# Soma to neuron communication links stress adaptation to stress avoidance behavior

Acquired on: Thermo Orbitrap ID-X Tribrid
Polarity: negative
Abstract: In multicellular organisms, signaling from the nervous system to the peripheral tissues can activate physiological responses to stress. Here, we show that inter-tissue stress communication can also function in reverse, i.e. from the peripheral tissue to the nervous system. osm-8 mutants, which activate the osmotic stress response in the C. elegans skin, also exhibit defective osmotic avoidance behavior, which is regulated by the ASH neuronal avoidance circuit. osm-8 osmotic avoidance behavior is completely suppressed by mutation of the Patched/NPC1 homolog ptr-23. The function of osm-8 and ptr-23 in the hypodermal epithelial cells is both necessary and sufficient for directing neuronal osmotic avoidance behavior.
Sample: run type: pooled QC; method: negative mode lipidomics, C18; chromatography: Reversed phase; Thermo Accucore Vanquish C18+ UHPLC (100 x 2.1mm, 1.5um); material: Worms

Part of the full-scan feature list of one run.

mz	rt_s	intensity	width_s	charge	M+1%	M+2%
946.5582	396	5.9e4	9	-	-	-
603.3384	396	5.7e4	15	-	-	-
476.2580	396	4.8e4	24	-	-	-
309.2797	397	4.0e5	9	1	24	-
870.5278	397	2.9e5	12	1	53	-
311.2955	397	1.6e5	9	-	-	-
311.2227	397	1.4e5	277	-	-	-
885.4898	397	8.6e4	6	-	-	-
483.3322	397	7.9e4	29	-	-	-
425.2904	397	6.4e4	24	-	-	-
353.1966	397	6.0e4	76	-	-	-
382.3404	397	5.4e4	20	-	-	-
469.3531	397	5.3e4	34	-	-	-
499.3273	397	5.2e4	104	-	-	-
409.2956	397	5.1e4	21	-	-	-
485.3116	397	4.7e4	32	-	-	-
395.3163	399	6.0e4	58	-	-	-
429.3219	399	5.2e4	20	-	-	-
453.3946	399	5.0e4	9	-	-	-
967.5495	400	2.3e5	18	1	33	-
791.4860	400	1.5e5	9	-	-	-
774.5283	400	1.3e5	35	1	52	-
887.5187	400	9.1e4	18	-	-	-
860.5004	400	6.1e4	17	-	-	-
353.3058	400	5.2e4	29	-	-	-
339.2173	400	4.8e4	15	-	-	-
620.4141	402	2.3e5	6	-	-	-
274.1376	402	8.1e4	262	-	-	-
357.1187	402	5.1e4	17	-	-	-
441.3582	403	1.3e5	9	-	-	-
844.5697	405	1.3e5	8	1	46	-
383.3163	405	4.9e4	47	-	-	-
591.3020	405	4.9e4	49	-	-	-
337.2362	405	4.9e4	78	-	-	-
880.5695	406	1.3e5	9	1	61	-
395.1919	406	5.5e4	33	-	-	-
433.1712	406	4.8e4	30	-	-	-
404.2004	406	4.7e4	38	-	-	-
784.5126	408	1.9e5	12	1	47	-
845.5057	408	1.7e5	6	-	-	-
577.2863	408	4.8e4	104	-	-	-
563.2708	409	4.8e4	40	-	-	-
888.5958	411	1.1e5	11	1	56	-
794.4968	411	7.8e4	8	-	-	-
593.2820	411	7.2e4	9	-	-	-
755.4649	412	3.9e5	8	1	42	-
705.4496	412	1.1e5	11	-	-	-
379.2826	412	8.3e4	6	-	-	-
1024.5491	412	6.4e4	20	-	-	-
445.3531	414	2.6e5	8	-	-	-
313.0784	416	1.6e5	9	-	-	-
818.4981	416	9.6e4	8	-	-	-
574.4508	416	8.3e4	6	-	-	-
305.1241	416	6.1e4	84	-	-	-
812.5353	416	5.5e4	9	-	-	-
587.4891	419	8.8e4	6	-	-	-
776.5453	419	8.5e4	9	-	-	-
760.5493	419	6.7e4	9	-	-	-
864.5214	419	4.9e4	20	-	-	-
775.4548	420	1.6e5	9	1	42	-
573.2914	420	6.3e4	96	-	-	-
376.1691	420	5.5e4	123	-	-	-
355.1759	422	1.2e5	687	-	-	-
817.5010	422	7.8e4	8	-	-	-
443.3012	422	5.4e4	26	-	-	-
467.3375	422	5.2e4	17	-	-	-
469.2440	422	4.7e4	35	-	-	-
942.5461	423	4.0e5	21	1	57	18
339.3265	423	1.6e5	41	1	27	-
645.2952	423	1.1e5	20	1	55	-
425.3269	423	1.0e5	129	-	-	-
583.1891	423	9.1e4	14	1	46	-
863.5193	423	8.4e4	23	-	-	-
519.3172	423	7.3e4	38	-	-	-
471.2959	423	6.8e4	52	-	-	-
559.2757	423	5.6e4	139	-	-	-
420.2317	423	5.2e4	76	-	-	-
760.5126	425	1.7e5	9	1	39	-
796.5128	425	1.7e5	11	1	61	-
846.5282	425	1.3e5	15	1	47	-
447.1869	425	6.0e4	84	-	-	-
836.4995	425	5.9e4	18	-	-	-
267.1601	425	5.5e4	107	-	-	-
459.2960	425	5.1e4	43	-	-	-
549.2550	426	5.7e4	11	-	-	-
411.2021	426	5.5e4	99	-	-	-
780.5172	426	5.2e4	6	-	-	-
479.2495	426	5.2e4	81	-	-	-
437.2023	426	4.7e4	12	-	-	-
379.2827	428	1.2e5	6	-	-	-
415.3425	429	2.0e5	6	-	-	-
778.5022	429	1.2e5	8	-	-	-
756.5175	429	1.1e5	9	-	-	-
930.5471	429	9.7e4	8	-	-	-
323.2955	429	9.4e4	6	-	-	-
507.2445	429	6.2e4	82	-	-	-
446.2474	429	4.9e4	26	-	-	-
416.2005	429	4.7e4	24	-	-	-
501.2339	431	8.3e4	64	-	-	-
731.4652	432	4.8e5	9	1	57	19
